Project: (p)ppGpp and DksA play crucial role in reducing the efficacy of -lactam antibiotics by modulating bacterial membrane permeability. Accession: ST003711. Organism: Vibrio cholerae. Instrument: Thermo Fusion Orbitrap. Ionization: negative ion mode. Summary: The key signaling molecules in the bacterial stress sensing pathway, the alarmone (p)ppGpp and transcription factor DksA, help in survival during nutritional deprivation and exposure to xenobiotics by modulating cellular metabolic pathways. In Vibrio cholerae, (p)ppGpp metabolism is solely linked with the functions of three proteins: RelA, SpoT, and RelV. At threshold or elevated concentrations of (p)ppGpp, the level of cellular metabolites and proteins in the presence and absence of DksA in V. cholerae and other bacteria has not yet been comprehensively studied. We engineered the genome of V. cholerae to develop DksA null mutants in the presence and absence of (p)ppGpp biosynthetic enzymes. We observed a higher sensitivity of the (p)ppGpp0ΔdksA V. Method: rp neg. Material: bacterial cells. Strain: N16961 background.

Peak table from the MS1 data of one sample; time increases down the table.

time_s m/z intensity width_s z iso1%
76 213.8893 4.0e4 9 - -
77 174.0407 9.0e4 12 1 8
77 233.9469 8.0e4 9 - -
77 174.0019 4.2e4 7 - -
79 306.0767 2.3e5 12 1 10
81 137.0355 4.7e4 14 - -
85 122.0246 1.0e6 9 1 6
85 190.0121 2.2e5 7 1 8
85 207.0023 1.3e5 9 1 6
85 678.0958 7.6e4 16 1 21
85 312.9529 5.2e4 7 - -
85 342.8777 4.7e4 7 - -
85 267.0389 4.0e4 7 - -
86 147.0297 2.3e5 11 1 5
86 189.8580 5.5e4 92 - -
86 214.8800 5.2e4 28 - -
86 129.0192 4.7e4 11 - -
88 207.9312 2.6e5 177 1 4
88 145.9307 1.6e5 179 - -
88 117.9285 5.2e4 39 - -
90 132.8677 3.9e4 34 - -
92 146.9385 7.6e4 136 - -
92 93.0077 4.4e4 14 - -
95 191.0197 5.7e5 14 1 7
97 267.0723 8.0e4 11 1 10
97 243.8995 7.7e4 16 - -
97 289.9369 6.7e4 14 - -
97 221.0667 3.5e4 11 - -
99 235.9262 5.2e5 177 1 2
99 101.0242 8.6e4 30 1 6
99 146.9232 3.9e4 11 - -
100 96.9599 9.4e4 140 - -
102 252.9164 4.0e4 173 - -
102 115.9205 3.7e4 30 - -
104 239.9031 7.2e4 175 - -
106 135.0311 2.6e6 11 1 5
106 128.0352 5.7e5 11 1 6
106 203.0187 1.4e5 11 1 7
106 271.0063 6.4e4 11 1 7
108 196.0227 5.0e4 12 - -
115 115.0035 8.1e5 9 1 5
115 182.9910 1.1e5 9 1 4
115 71.0137 6.9e4 9 - -
115 199.9812 5.0e4 11 - -
116 243.8995 5.6e4 34 - -
116 93.0077 4.7e4 23 - -
120 132.8677 3.6e4 16 - -
122 117.9285 4.5e4 12 - -
122 303.9137 3.7e4 173 - -
125 246.0174 1.3e5 9 1 9
127 101.0242 4.3e4 30 - -
131 206.9727 1.0e5 179 - -
132 117.0192 3.3e5 9 1 4
132 285.9087 5.9e4 175 - -
132 93.0077 5.2e4 51 - -
132 102.9566 4.4e4 39 - -
141 178.9777 1.3e5 181 - -
141 117.9285 4.3e4 21 - -
145 248.0541 4.5e4 12 1 15
148 387.9849 9.2e4 14 1 11
148 379.0373 5.3e4 14 1 18
150 243.0624 2.0e6 14 1 10
150 289.0679 1.7e6 14 1 12
150 306.0581 1.1e6 11 1 10
150 279.0391 4.4e5 12 1 10
150 311.0498 1.8e5 14 1 14
150 357.0554 4.1e4 14 1 12
162 256.9553 5.7e4 172 - -
166 75.0086 2.5e5 179 - -
166 119.9468 4.0e4 39 - -
171 132.8677 4.4e4 65 - -
175 257.0781 9.3e4 14 1 12
177 117.9285 4.1e4 46 - -
178 133.0505 1.9e5 11 1 5
180 93.0077 5.3e4 37 - -
182 111.0198 4.8e4 12 - -
185 611.1450 1.1e5 23 1 26
187 102.9566 4.7e4 34 - -
196 197.8079 3.8e4 76 - -
196 132.8677 3.7e4 9 - -
198 205.8397 5.4e4 78 - -
198 162.8391 5.0e4 12 - -
200 102.9566 4.6e4 11 - -
203 189.8580 5.9e4 76 - -
205 145.0505 1.7e5 9 1 5
212 219.8454 5.1e4 186 - -
214 282.0846 4.7e5 7 1 11
214 350.0720 6.0e4 7 - -
214 345.0802 4.4e4 7 - -
214 265.8511 4.3e4 156 - -
215 87.0086 8.9e4 236 - -
217 273.0730 8.9e4 7 - -
217 227.0674 4.4e4 7 - -
219 678.0959 4.2e4 35 1 25
221 129.9756 1.2e5 149 - -
223 378.0979 7.5e4 9 - -
223 102.9566 4.8e4 25 - -
224 187.8610 1.1e5 83 - -
224 160.8419 7.7e4 78 - -
224 119.9468 4.3e4 44 - -
226 145.0505 5.4e5 7 1 6
226 162.8390 7.1e4 35 - -
226 189.8580 6.8e4 16 - -
226 213.0381 5.8e4 7 - -
226 259.1301 3.8e4 7 - -
228 96.9599 5.6e4 23 - -
228 248.9606 3.9e4 117 - -
230 146.9658 7.6e5 83 - -
230 158.9784 5.3e4 177 - -
230 242.9437 3.5e4 87 - -
231 524.6266 1.5e5 12 2 48
231 329.0853 8.0e4 5 - -
231 134.0471 4.9e4 35 - -
233 245.1144 1.3e5 5 - -
233 352.0512 1.3e5 7 - -
233 147.0661 1.0e5 7 - -
233 325.0322 7.5e4 9 - -
235 267.0737 1.6e7 7 1 11
235 535.1544 1.8e6 5 - -
235 330.0693 9.5e5 7 1 11
235 335.0611 6.7e5 9 1 12
235 303.0503 4.1e5 5 1 10
235 268.0711 1.9e5 7 1 10
235 411.9961 1.2e5 9 - -
235 135.0310 6.9e4 9 - -
235 313.0792 6.1e4 5 - -
237 282.0845 7.1e6 7 1 11
237 550.1653 1.1e6 7 - -
237 328.0900 5.5e5 7 1 12
237 596.1709 3.4e5 7 - -
237 345.0801 3.1e5 9 1 11
237 572.1472 1.8e5 7 - -
237 586.1420 1.3e5 7 - -
237 283.0817 1.2e5 5 - -
237 320.0582 7.4e4 7 - -
237 572.6244 4.1e4 7 - -
238 350.0719 4.6e5 7 1 13
238 318.0612 2.4e5 9 - -
238 427.0070 6.7e4 7 - -
238 367.0621 6.2e4 7 - -
238 418.0595 5.4e4 7 - -
238 340.0431 4.2e4 7 - -
238 580.1302 3.6e4 7 - -
242 438.5841 8.7e5 16 2 32
242 878.1758 6.2e4 14 1 27
244 373.1002 1.2e5 7 - -
246 255.8222 6.8e4 67 - -
246 257.8193 6.4e4 65 - -
246 215.8685 4.5e4 28 - -
246 219.8454 4.5e4 135 - -
247 251.0787 5.3e5 5 - -
247 266.0896 2.0e5 7 - -
247 319.0656 5.0e4 16 - -
247 239.9031 4.5e4 156 - -
249 303.0835 1.1e5 5 - -
249 257.0781 1.1e5 5 - -
249 320.0738 5.1e4 5 - -
249 603.6614 4.4e4 16 2 50
251 101.0242 4.3e4 198 - -
251 285.9087 3.8e4 136 - -
254 588.6561 2.2e5 9 2 42
254 146.9385 6.9e4 44 - -
254 158.9784 5.9e4 16 - -
258 283.0686 3.8e5 5 - -
260 595.6639 2.5e6 7 2 49
260 261.0552 2.8e5 7 1 9
260 606.6549 2.2e5 9 2 49
260 622.1195 1.9e5 9 2 61
260 162.8390 7.1e4 133 - -
260 189.8580 6.6e4 28 - -
260 806.3432 6.1e4 5 1 39
260 617.6461 5.8e4 7 2 44
260 283.0372 4.8e4 7 - -
260 115.9205 3.9e4 21 - -
261 187.8610 9.9e4 85 - -
263 274.0934 3.0e6 7 1 13
263 342.0808 2.2e5 5 1 12
263 337.0891 1.8e5 5 - -
263 160.8419 7.9e4 151 - -
263 735.3058 5.4e4 5 - -
263 359.0710 4.8e4 5 - -
263 410.0684 4.2e4 5 - -
269 303.0835 1.4e5 7 - -
269 165.0321 9.9e4 7 - -
270 82.9717 3.7e4 21 - -
272 132.8677 3.7e4 71 - -
274 131.0348 8.3e4 7 - -
274 382.5506 4.2e4 18 - -
276 806.3430 2.0e5 7 1 37
276 296.1002 5.6e4 7 - -
276 117.0192 3.6e4 60 - -
277 96.9599 4.3e4 25 - -
279 158.9784 6.4e4 25 - -
279 189.8580 5.4e4 21 - -
281 523.1685 1.8e5 7 1 27
285 146.9385 6.1e4 7 - -
286 259.1301 6.0e4 11 1 11
286 111.0198 4.7e4 80 - -
286 258.1461 3.9e4 7 - -
288 190.9284 1.1e5 296 - -
293 357.0893 4.1e4 5 - -
295 218.1034 1.8e5 5 - -
297 185.0455 3.6e5 5 - -
297 141.0556 2.5e5 7 - -
297 97.0657 1.8e5 5 - -
297 207.0275 1.0e5 5 - -
297 231.1351 8.7e4 7 - -
297 189.8580 5.4e4 73 - -
299 96.9599 3.7e4 51 - -
300 259.1301 3.9e4 7 - -
302 82.9717 3.8e4 71 - -
308 324.0951 9.4e5 5 1 13
308 392.0826 1.4e5 5 - -
308 387.0909 6.7e4 5 - -
308 370.1007 4.8e4 5 - -
308 360.0719 4.2e4 7 - -
309 717.2953 1.4e5 7 1 32
309 532.2627 3.5e4 5 - -
311 309.0842 4.8e5 5 1 14
311 149.0276 6.2e4 7 - -
311 227.1402 4.5e4 7 - -
311 377.0717 4.3e4 5 - -
316 728.2288 1.0e5 11 1 27
320 145.0505 1.8e5 9 1 8
323 93.0077 5.5e4 135 - -
325 271.0702 4.0e4 5 - -
331 181.0506 5.3e4 7 - -
332 726.2130 8.2e4 9 1 44
334 91.0035 5.2e6 571 - -
334 547.0637 9.9e4 7 2 44
334 111.0198 4.9e4 96 - -
336 227.0198 8.8e4 7 - -
338 128.0174 5.8e4 12 - -
339 229.0289 7.5e4 9 - -
350 229.1559 1.0e5 5 - -
352 340.1264 1.5e5 5 1 15
352 357.1167 4.6e4 5 - -
352 330.0977 3.7e4 7 - -
354 698.2181 5.0e4 7 - -
357 101.0242 3.8e4 11 - -
363 183.0662 9.8e4 16 1 9
364 784.1504 1.3e5 7 1 30
368 344.1829 6.6e4 7 - -
368 129.0556 3.5e4 313 - -
380 115.9205 5.0e4 126 - -
386 207.9312 4.8e4 74 - -
389 221.9469 7.3e4 275 - -
396 455.0976 3.2e5 5 1 20
405 243.1715 1.4e5 7 1 12
409 111.0198 4.9e4 16 - -
416 130.9440 3.5e4 48 - -
417 115.9205 6.0e4 34 - -
417 160.8419 3.8e4 158 - -
419 87.0086 7.0e4 135 - -
419 101.0242 3.7e4 131 - -
425 111.0198 4.6e4 18 - -
425 130.9440 3.8e4 9 - -
428 421.1368 7.0e4 7 - -
433 358.1986 8.6e4 7 - -
444 111.0198 4.6e4 176 - -
451 130.9440 5.0e4 25 - -
451 162.8390 3.5e4 137 - -
453 165.0556 3.6e4 7 - -
455 146.9658 1.4e6 310 - -
458 180.9731 9.6e4 330 - -
458 182.9886 3.6e4 57 - -
467 173.0819 1.2e5 7 1 8
469 130.9440 5.0e4 18 - -
471 180.9893 6.4e4 30 - -
472 244.9855 1.0e5 32 1 5
474 171.0662 5.5e4 9 - -
488 343.1400 2.6e5 7 - -
488 276.9918 1.5e5 50 - -
488 291.0075 1.1e5 60 1 12
488 297.1345 3.7e4 11 - -
490 137.0243 1.1e5 7 - -
492 212.9956 5.5e4 28 - -
492 192.9894 5.0e4 48 - -
494 231.0062 5.1e4 23 - -
494 218.9862 5.0e4 16 - -
501 187.0975 4.9e5 7 1 10
501 174.9560 3.2e5 333 - -
501 228.9906 1.1e5 18 - -
501 241.0106 6.3e4 36 - -
501 262.9761 6.0e4 11 - -
503 247.0012 1.4e5 21 1 5
503 209.0795 6.1e4 7 - -
503 209.0043 3.9e4 34 - -
503 206.9887 3.8e4 14 - -
504 245.0018 7.4e4 21 - -
506 224.9957 3.7e4 43 - -
510 191.9462 5.2e4 300 - -
510 337.0294 3.9e4 62 - -
511 242.9437 1.0e5 232 - -
511 323.0137 9.1e4 62 - -
513 129.9756 2.4e5 300 - -
513 310.9312 6.1e4 169 - -
513 336.9932 3.8e4 57 - -
515 308.9980 2.0e5 34 - -
515 119.9468 1.1e5 259 - -
515 279.0074 7.2e4 20 - -
519 294.9824 2.2e5 11 1 5
520 230.9862 7.6e4 16 - -
520 226.9661 5.0e4 176 - -
520 273.0169 4.5e4 89 - -
520 232.9855 3.7e4 12 - -
520 223.0000 3.5e4 59 - -
522 355.0199 9.1e4 57 - -
522 262.9923 9.0e4 23 - -
522 378.9186 5.4e4 144 - -
522 265.9508 4.4e4 169 - -
522 401.9257 3.5e4 135 - -
524 264.9918 4.5e5 11 1 6
524 341.0042 1.6e5 44 - -
524 368.9994 5.1e4 50 - -
524 351.0088 3.9e4 57 - -
526 296.9979 1.6e5 11 - -
526 201.1132 1.0e5 11 - -
526 238.9949 5.2e4 21 - -
527 310.9975 7.4e4 14 - -
527 248.9967 6.2e4 14 - -
527 327.9874 3.6e4 14 - -
529 373.0105 1.5e5 50 1 10
529 246.9812 1.3e5 12 - -
529 102.9566 1.0e5 295 - -
531 387.0262 6.4e4 46 - -
531 333.9383 5.4e4 163 - -
531 306.9193 4.8e4 117 - -
531 312.9730 4.5e4 9 - -
531 386.9900 4.4e4 46 - -
533 358.9949 1.6e5 36 1 10
533 401.0056 4.3e4 44 - -
535 326.9886 1.7e5 37 - -
535 452.9230 5.1e4 114 - -
535 268.9858 4.1e4 25 - -
536 281.0027 4.5e4 18 - -
538 405.0168 1.0e5 45 1 9
538 245.0018 5.6e4 12 - -
538 329.0038 4.3e4 37 - -
540 391.0011 1.7e5 43 - -
540 253.1083 6.6e4 7 - -
540 320.9980 5.4e4 53 - -
540 418.9963 4.5e4 46 - -
540 419.0324 4.0e4 45 - -
542 251.0926 2.1e5 7 - -
542 158.9784 1.0e5 332 - -
542 344.9792 8.3e4 12 - -
542 280.9828 6.9e4 11 - -
542 437.0230 6.6e4 46 - -
542 306.9984 5.6e4 37 - -
542 361.0102 5.5e4 32 - -
542 284.9968 3.8e4 53 - -
543 256.9856 1.6e5 7 - -
543 316.9480 1.3e5 128 - -
543 259.0012 9.4e4 12 - -
543 384.9355 7.2e4 103 - -
543 238.9318 5.9e4 126 - -
543 278.9873 5.0e4 20 - -
543 356.9995 4.5e4 39 - -
543 343.0036 4.3e4 11 - -
543 433.0118 3.5e4 55 - -
545 376.9855 1.1e5 28 - -
545 262.9923 8.3e4 9 - -
545 403.0011 4.8e4 53 - -
545 300.9919 4.6e4 45 - -
547 248.9606 2.0e5 151 1 5
547 423.0074 1.2e5 41 1 11
549 282.9824 1.2e5 11 - -
549 328.9880 7.0e4 9 - -
549 379.0007 6.7e4 32 - -
549 346.9944 4.9e4 25 - -
549 374.9899 4.5e4 37 - -
549 483.0084 4.2e4 57 - -
549 332.9981 4.0e4 62 - -
549 382.9948 3.7e4 59 - -
549 465.0179 3.6e4 59 - -
549 406.9958 3.5e4 55 - -
551 440.9979 1.2e5 45 - -
551 408.9918 1.1e5 39 - -
551 455.0136 9.4e4 45 - -
551 338.9886 5.9e4 39 - -
551 451.0022 4.5e4 55 - -
551 385.0105 4.3e4 62 - -
551 294.9823 4.1e4 11 - -
551 302.9874 3.8e4 55 - -
552 314.9886 2.4e5 9 - -
552 274.9762 1.3e5 9 - -
552 305.0030 6.4e4 41 - -
552 360.9943 5.6e4 9 - -
554 193.0870 7.1e5 7 - -
554 487.0198 8.7e4 46 - -
554 353.0043 4.7e4 64 - -
554 318.9824 4.6e4 37 - -
554 240.9906 4.2e4 46 - -
556 253.1447 4.6e5 7 - -
556 207.1027 2.2e5 7 - -
556 251.0926 2.2e5 7 - -
556 473.0041 1.0e5 45 - -
556 519.0261 6.3e4 45 - -
556 451.0386 3.9e4 48 - -
